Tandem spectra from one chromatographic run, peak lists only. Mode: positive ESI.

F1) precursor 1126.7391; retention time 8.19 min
>50%: 1126.741; 136.076
15-50%: 86.096; 213.160; 185.165
<15%: 326.244; 215.139; 1122.234

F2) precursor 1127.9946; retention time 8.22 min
>50%: 136.075; 86.097
15-50%: 185.165; 213.160
<15%: 215.138

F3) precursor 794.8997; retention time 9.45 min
>50%: 277.118; 249.123; 86.097
15-50%: 390.203; 407.229; 794.897; 786.384; 362.207; 131.118; 793.374
<15%: 404.181; 501.234; 779.396; 152.070

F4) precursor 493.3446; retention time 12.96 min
>50%: 184.074; 104.107
<15%: 86.097; 493.344; 213.070

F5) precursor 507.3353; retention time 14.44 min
>50%: 104.107
15-50%: 184.073
<15%: 125.000

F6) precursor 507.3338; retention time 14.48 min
>50%: 104.107
15-50%: 184.073
<15%: 125.000; 86.096

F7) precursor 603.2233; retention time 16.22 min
>50%: 603.222
15-50%: 498.205; 527.208
<15%: 484.189

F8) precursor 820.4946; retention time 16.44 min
>50%: 184.073
15-50%: 277.180; 820.494
<15%: 137.060; 802.485; 617.478

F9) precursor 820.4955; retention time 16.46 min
>50%: 184.073
15-50%: 277.180; 820.493
<15%: 137.060; 802.482; 617.475

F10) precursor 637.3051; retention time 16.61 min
>50%: 637.303; 337.023
15-50%: 393.086; 147.117; 581.241; 525.179
<15%: 239.047; 184.073; 83.049; 163.015

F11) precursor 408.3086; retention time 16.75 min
>50%: 173.096; 191.107
<15%: 69.070

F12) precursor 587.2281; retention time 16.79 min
>50%: 587.228
15-50%: 483.217; 511.212
<15%: 527.207; 455.222; 543.239; 500.219

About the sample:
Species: Orbicella faveolata
Mass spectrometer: impact II
Preparation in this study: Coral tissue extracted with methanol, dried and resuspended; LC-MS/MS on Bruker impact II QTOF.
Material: coral tissue extract
Time: Summer
Title: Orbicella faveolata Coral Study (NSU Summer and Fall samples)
